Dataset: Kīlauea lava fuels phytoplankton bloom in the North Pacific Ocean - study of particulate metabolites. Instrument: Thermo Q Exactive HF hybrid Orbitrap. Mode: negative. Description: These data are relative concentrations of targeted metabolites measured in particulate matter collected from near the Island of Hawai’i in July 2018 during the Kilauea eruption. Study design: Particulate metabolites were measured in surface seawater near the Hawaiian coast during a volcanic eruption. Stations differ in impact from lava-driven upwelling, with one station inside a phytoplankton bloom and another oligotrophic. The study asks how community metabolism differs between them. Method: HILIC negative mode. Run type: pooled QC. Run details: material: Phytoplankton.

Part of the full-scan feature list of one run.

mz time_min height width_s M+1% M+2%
71.013 0.09 3.5e5 7 - -
82.953 0.09 3.5e5 6 - -
131.035 0.09 2.7e5 7 - -
98.024 0.09 2.6e5 5 - -
82.029 0.09 2.6e5 5 - -
165.019 0.09 2.6e5 7 - -
115.003 0.09 2.5e5 6 - -
115.039 0.09 2.4e5 6 - -
101.023 0.09 2.2e5 5 - -
96.008 0.09 2.0e5 5 - -
198.023 0.09 2.0e5 5 - -
145.051 0.09 1.7e5 5 - -
136.051 0.09 1.6e5 7 - -
114.019 0.09 1.6e5 6 - -
122.035 0.09 1.6e5 5 - -
94.029 0.09 1.2e5 6 - -
96.911 0.09 9.4e4 6 - -
137.024 0.09 8.6e4 5 - -
94.913 0.09 8.4e4 6 - -
94.994 0.09 7.7e4 6 - -
185.082 0.09 7.4e4 5 - -
88.003 0.09 6.7e4 8 - -
122.024 0.09 6.5e4 6 - -
111.044 0.09 5.7e4 4 - -
400.702 0.15 3.0e5 6 - -
394.756 0.16 3.6e5 6 - -
138.910 0.16 1.1e5 9 - -
292.837 0.18 2.9e5 6 - -
256.847 0.18 1.4e5 4 - -
98.024 0.18 1.4e5 18 - -
224.039 0.18 1.1e5 4 - -
87.044 0.19 2.6e5 6 - -
316.890 0.19 8.3e4 6 - -
172.007 0.19 8.1e4 9 - -
372.809 0.21 1.7e5 6 - -
101.023 0.21 1.2e5 14 - -
60.975 0.21 7.8e4 8 - -
328.017 0.23 2.0e5 10 - -
227.782 0.23 1.4e5 13 - -
176.895 0.23 1.1e5 22 - -
337.051 0.23 9.8e4 14 - -
61.115 0.24 3.1e5 7 - -
61.003 0.24 2.8e5 12 - -
112.998 0.24 2.7e5 29 - -
61.027 0.24 2.2e5 21 - -
167.836 0.24 1.1e5 14 - -
169.833 0.24 1.1e5 20 - -
112.985 0.24 8.1e4 18 - -
250.145 0.24 8.0e4 8 - -
244.020 0.24 6.6e4 9 - -
109.040 0.26 1.3e5 22 - -
134.864 0.26 8.7e4 8 - -
192.911 0.28 2.3e5 63 - -
107.035 0.28 1.6e5 8 - -
61.017 0.28 1.6e5 12 - -
273.884 0.28 1.4e5 49 - -
82.040 0.28 1.2e5 9 - -
91.029 0.28 7.3e4 16 - -
61.009 0.29 1.2e5 14 - -
227.778 0.31 1.5e5 10 - -
132.867 0.31 1.1e5 35 - -
350.861 0.32 9.5e4 16 - -
92.049 0.34 2.2e5 17 - -
89.023 0.34 1.1e5 20 - -
117.091 0.34 8.7e4 26 - -
61.115 0.36 3.3e5 10 - -
60.869 0.36 3.2e5 21 - -
228.070 0.36 3.0e5 71 - -
196.903 0.36 2.1e5 28 - -
222.970 0.36 8.5e4 8 - -
61.036 0.37 1.9e5 24 - -
60.974 0.37 1.2e5 23 - -
281.249 0.39 2.8e5 5 - -
265.148 0.42 8.6e4 6 - -
107.035 0.44 2.5e5 7 - -
199.170 0.44 1.2e5 15 - -
268.071 0.44 1.1e5 30 - -
134.864 0.48 7.3e4 13 - -
227.773 0.50 1.3e5 15 - -
167.836 0.50 8.8e4 7 - -
60.869 0.52 2.7e5 9 - -
61.027 0.52 1.9e5 54 - -
172.007 0.52 9.8e4 14 - -
256.086 0.52 9.2e4 25 - -
79.956 0.52 6.7e4 9 - -
280.265 0.53 1.2e5 48 - -
82.953 0.53 1.1e5 9 - -
311.169 0.53 8.2e4 8 - -
194.940 0.53 7.1e4 9 - -
246.057 0.55 9.8e4 11 - -
366.036 0.55 7.3e4 8 - -
103.039 0.58 2.1e5 47 - -
61.003 0.60 1.4e5 7 - -
60.869 0.61 3.3e5 6 - -
176.895 0.61 1.1e5 36 - -
84.008 0.61 9.3e4 30 - -
473.284 0.63 1.2e5 19 - -
265.148 0.63 6.1e4 9 - -
174.954 0.63 5.7e4 10 - -
61.009 0.64 8.9e4 8 - -
61.017 0.66 2.3e5 37 - -
256.086 0.66 1.6e5 4 - -
61.010 0.66 1.1e5 10 - -
135.035 0.66 9.9e4 13 - -
60.947 0.68 2.0e5 20 - -
60.967 0.68 1.7e5 22 - -
148.112 0.68 1.3e5 22 - -
169.833 0.68 1.0e5 34 - -
109.040 0.69 2.0e5 8 - -
102.055 0.69 1.1e5 37 - -
283.638 0.71 1.4e5 99 - -
211.282 0.71 9.6e4 31 - -
93.033 0.73 3.3e5 53 - -
92.049 0.73 2.3e5 43 - -
98.024 0.73 1.1e5 34 - -
212.873 0.73 1.0e5 37 - -
250.145 0.73 1.0e5 38 - -
61.037 0.73 9.7e4 10 - -
240.871 0.73 9.5e4 14 - -
157.011 0.73 8.8e4 19 - -
355.098 0.73 7.0e4 15 - -
246.058 0.73 6.9e4 6 - -
96.984 0.74 1.1e5 29 - -
211.063 0.74 1.0e5 15 - -
210.932 0.74 8.3e4 5 - -
350.861 0.76 1.0e5 14 - -
167.836 0.77 1.1e5 29 - -
107.035 0.79 1.8e5 12 - -
283.629 0.79 1.1e5 19 - -
560.876 0.79 1.0e5 16 - -
172.007 0.81 8.7e4 11 - -
137.027 0.82 6.9e4 8 - -
99.925 0.84 3.3e5 55 - -
118.926 0.86 2.2e5 25 - -
60.869 0.87 3.2e5 5 - -
60.957 0.87 2.1e5 68 - -
206.046 0.87 9.9e4 46 - -
281.249 0.87 9.0e4 8 - -
265.148 0.89 7.8e4 8 - -
87.008 0.89 6.3e4 5 - -
134.864 0.89 4.6e4 11 - -
87.044 0.92 3.5e5 50 - -
164.035 0.92 1.0e5 37 - -
141.000 0.94 3.2e5 13 - -
238.109 0.94 8.4e4 7 - -
60.974 0.95 9.6e4 31 - -
246.058 0.95 7.6e4 22 - -
237.871 0.95 6.6e4 7 - -
61.004 0.97 1.7e5 32 - -
66.009 0.97 1.5e5 41 - -
138.019 0.97 1.4e5 56 - -
411.090 0.97 9.7e4 37 - -
311.169 0.97 9.2e4 12 - -
72.992 0.97 7.2e4 4 - -
60.869 0.98 3.6e5 12 - -
96.976 1.00 3.6e5 54 - -
366.036 1.02 1.1e5 37 - -
268.072 1.03 1.1e5 47 - -
132.867 1.05 1.0e5 48 - -
227.755 1.06 1.4e5 13 - -
325.185 1.06 6.9e4 10 - -
155.946 1.08 1.1e5 43 - -
328.017 1.11 9.0e4 12 - -
124.990 1.11 5.8e4 7 - -
233.154 1.13 8.9e4 26 - -
86.024 1.13 6.2e4 7 - -
109.040 1.15 2.3e5 6 - -
235.954 1.16 1.1e5 42 - -
292.892 1.16 1.1e5 52 - -
137.027 1.16 5.6e4 6 - -
156.943 1.18 6.9e4 18 - -
222.970 1.18 6.6e4 5 - -
79.956 1.19 9.9e4 97 - -
61.010 1.19 8.8e4 10 - -
281.249 1.19 7.0e4 9 - -
355.099 1.19 6.9e4 12 - -
310.902 1.19 6.7e4 21 - -
226.108 1.21 7.3e4 10 - -
194.940 1.23 1.1e5 46 - -
84.008 1.23 1.1e5 32 - -
286.912 1.23 7.3e4 7 - -
152.035 1.23 5.3e4 11 - -
72.992 1.24 8.2e4 27 - -
61.010 1.26 1.3e5 26 - -
235.121 1.26 1.3e5 88 - -
60.974 1.26 1.1e5 9 - -
115.039 1.26 6.7e4 7 - -
167.053 1.26 6.2e4 7 - -
87.008 1.27 9.2e4 39 - -
61.017 1.29 1.6e5 5 - -
227.751 1.29 1.4e5 14 - -
60.979 1.29 7.3e4 8 - -
98.024 1.31 8.6e4 18 - -
174.954 1.32 1.0e5 56 - -
60.967 1.34 1.0e5 6 - -
328.017 1.34 8.2e4 14 - -
117.018 1.34 6.9e4 6 - -
238.109 1.34 5.6e4 8 - -
61.027 1.37 1.7e5 13 - -
129.055 1.38 4.4e4 10 - -
60.980 1.42 1.4e5 17 - -
199.054 1.43 2.4e5 4 - -
107.035 1.43 2.1e5 12 - -
82.040 1.43 1.1e5 11 - -
60.974 1.43 9.7e4 28 - -
64.000 1.43 7.8e4 9 - -
212.873 1.43 6.8e4 19 - -
249.970 1.45 2.6e5 93 - -
317.140 1.46 2.5e5 6 - -
192.046 1.46 2.4e5 4 - -
399.032 1.46 1.9e5 4 - -
82.953 1.46 1.3e5 80 - -
132.056 1.46 1.1e5 7 - -
91.029 1.46 1.0e5 8 - -
325.185 1.46 1.0e5 14 - -
239.113 1.46 6.6e4 9 - -
206.163 1.46 6.2e4 13 - -
265.148 1.48 1.5e5 13 - -
243.070 1.48 1.3e5 4 - -
148.112 1.48 8.8e4 16 - -
311.169 1.48 8.8e4 31 - -
115.039 1.48 5.6e4 9 - -
249.117 1.50 3.1e5 5 - -
279.128 1.51 2.3e5 5 - -
165.019 1.53 5.5e4 9 - -
320.944 1.54 2.6e5 5 - -
322.942 1.54 2.1e5 4 - -
195.139 1.54 1.7e5 6 - -
61.027 1.56 2.0e5 11 - -
279.161 1.56 1.5e5 9 - -
194.061 1.56 1.5e5 5 - -
363.019 1.56 1.1e5 4 - -
307.156 1.56 9.0e4 4 - -
93.033 1.57 2.9e5 37 - -
239.129 1.57 2.8e5 6 - -
247.170 1.57 2.5e5 6 - -
236.096 1.57 2.1e5 4 - -
61.017 1.57 1.6e5 7 - -
371.078 1.57 1.6e5 6 - -
207.139 1.57 9.8e4 8 - -
277.181 1.59 2.9e5 7 - -
267.197 1.59 2.8e5 6 - -
227.201 1.59 2.2e5 7 - -
338.239 1.59 1.8e5 5 - -
297.147 1.59 1.1e5 4 - -
376.217 1.59 8.0e4 4 - -
169.833 1.59 6.9e4 16 - -
214.080 1.61 3.1e5 36 - -
236.105 1.61 2.3e5 7 - -
347.200 1.61 1.9e5 7 - -
269.212 1.61 1.8e5 9 - -
249.150 1.61 1.8e5 7 - -
221.155 1.61 1.5e5 8 - -
337.239 1.61 9.9e4 5 - -
305.082 1.61 9.1e4 5 - -
205.050 1.61 9.1e4 5 - -
233.155 1.61 8.6e4 8 - -
117.018 1.61 8.0e4 11 - -
281.249 1.61 7.0e4 11 - -
241.181 1.62 3.2e5 6 - -
229.144 1.62 1.9e5 5 - -
331.192 1.62 1.5e5 9 - -
309.208 1.62 1.1e5 13 - -
366.036 1.62 1.0e5 26 - -
197.154 1.62 9.2e4 9 - -
281.176 1.62 8.2e4 8 - -
311.223 1.64 1.6e5 8 - -
201.149 1.64 1.1e5 4 - -
347.187 1.64 1.1e5 9 - -
61.036 1.64 8.7e4 7 - -
401.088 1.65 3.1e5 7 - -
247.134 1.65 2.5e5 4 - -
60.957 1.65 2.1e5 24 - -
227.165 1.65 1.3e5 5 - -
307.192 1.65 1.2e5 7 - -
215.165 1.65 1.1e5 5 - -
313.239 1.65 9.9e4 16 - -
176.895 1.65 7.5e4 19 - -
411.091 1.65 7.5e4 12 - -
253.181 1.67 2.9e5 6 - -
251.165 1.67 1.1e5 5 - -
211.282 1.67 8.7e4 31 - -
325.202 1.67 8.6e4 5 - -
265.181 1.67 8.4e4 6 - -
255.160 1.67 7.2e4 7 - -
325.166 1.67 7.0e4 6 - -
193.099 1.69 1.3e5 6 - -
349.203 1.69 1.3e5 13 - -
193.014 1.69 1.2e5 4 - -
250.145 1.69 6.6e4 10 - -
209.154 1.70 3.6e5 5 - -
285.207 1.70 2.6e5 6 - -
299.187 1.70 6.7e4 7 - -
375.219 1.70 6.4e4 7 - -
212.873 1.70 6.0e4 5 - -
187.133 1.72 2.4e5 8 - -
209.095 1.72 1.8e5 4 - -
243.197 1.72 1.5e5 6 - -
227.745 1.72 1.4e5 39 - -
61.009 1.72 9.8e4 10 - -
98.024 1.72 7.1e4 13 - -
117.091 1.72 5.5e4 24 - -
213.149 1.73 1.9e5 9 - -
377.143 1.73 1.9e5 13 - -
283.192 1.73 1.7e5 11 - -
60.974 1.73 1.2e5 6 - -
60.967 1.73 1.0e5 6 - -
397.156 1.73 9.3e4 6 - -
211.134 1.73 9.0e4 13 - -
292.892 1.73 8.4e4 37 - -
310.902 1.73 6.2e4 8 - -
165.040 1.75 1.2e5 6 - -
169.086 1.75 9.0e4 7 - -
148.112 1.75 7.6e4 14 - -
238.109 1.75 6.5e4 5 - -
101.023 1.75 5.0e4 9 - -
194.043 1.77 1.6e5 5 - -
229.181 1.78 1.3e5 4 - -
241.144 1.78 8.4e4 8 - -
199.134 1.80 1.5e5 10 - -
191.107 1.80 1.2e5 5 - -
273.884 1.80 8.6e4 6 - -
235.954 1.80 8.4e4 12 - -
89.042 1.81 1.5e5 5 - -
117.018 1.81 8.1e4 16 - -
132.867 1.81 7.6e4 4 - -
479.791 1.83 2.5e5 6 - -
305.082 1.83 1.7e5 7 - -
283.155 1.83 1.4e5 6 - -
207.102 1.83 1.2e5 5 - -
240.871 1.83 7.0e4 6 - -
351.218 1.85 1.1e5 7 - -
138.019 1.85 9.4e4 24 - -
227.129 1.85 7.3e4 4 - -
197.118 1.85 5.6e4 6 - -
277.910 1.86 2.6e5 6 - -
159.102 1.86 2.2e5 7 - -
180.046 1.86 1.3e5 5 - -
139.112 1.86 1.3e5 5 - -
107.035 1.86 9.8e4 16 - -
61.027 1.88 2.0e5 25 - -
215.165 1.88 1.7e5 6 - -
136.891 1.88 1.1e5 23 - -
113.060 1.88 7.6e4 8 - -
276.911 1.90 2.2e5 8 - -
256.086 1.90 9.1e4 14 - -
193.551 1.91 1.1e5 6 - -
165.019 1.93 1.3e5 13 - -
60.974 1.93 1.0e5 23 - -
183.102 1.94 1.8e5 12 - -
163.076 1.94 1.6e5 7 - -
185.118 1.94 1.5e5 9 - -
346.872 1.94 8.3e4 16 - -
111.044 1.94 7.8e4 5 - -
176.843 1.96 3.5e5 6 - -
160.911 1.96 3.3e5 6 - -
325.186 1.96 1.3e5 8 - -
168.102 1.96 1.0e5 5 - -
268.072 1.96 9.8e4 36 - -
224.790 1.96 9.2e4 6 - -
235.954 1.96 8.7e4 20 - -
220.793 1.96 8.6e4 4 - -
128.034 1.96 7.2e4 8 - -
178.843 1.97 2.6e5 5 - -
180.840 1.97 2.3e5 6 - -
201.149 1.97 2.2e5 6 - -
210.932 1.97 8.3e4 7 - -
250.145 1.97 7.0e4 12 - -
277.156 1.97 6.9e4 7 - -
243.171 1.99 1.3e5 7 - -
473.283 1.99 1.0e5 96 - -
84.008 1.99 9.6e4 67 - -
214.080 2.01 2.7e5 22 - -
311.169 2.01 8.9e4 15 - -
213.964 2.04 1.8e5 5 - -
173.118 2.04 1.3e5 4 - -
61.010 2.04 1.0e5 5 - -
127.075 2.04 8.3e4 11 - -
145.086 2.05 2.3e5 6 - -
112.985 2.05 9.7e4 7 - -
61.036 2.07 1.3e5 25 - -
136.891 2.08 6.9e4 7 - -
239.113 2.08 4.7e4 4 - -
280.265 2.10 7.7e4 14 - -
411.090 2.12 9.7e4 28 - -
428.838 2.12 6.7e4 14 - -
61.017 2.13 2.2e5 5 - -
562.875 2.13 1.3e5 21 - -
60.967 2.15 1.7e5 21 - -
87.008 2.15 9.9e4 9 - -
148.112 2.15 6.1e4 14 - -
187.134 2.16 2.3e5 5 - -
154.087 2.16 2.0e5 16 - -
238.109 2.16 8.5e4 25 - -
137.027 2.16 7.6e4 17 - -
137.023 2.18 2.6e5 6 - -
228.160 2.18 2.6e5 6 - -
138.019 2.18 2.1e5 5 - -
129.055 2.18 1.3e5 11 - -
229.156 2.18 1.3e5 12 - -
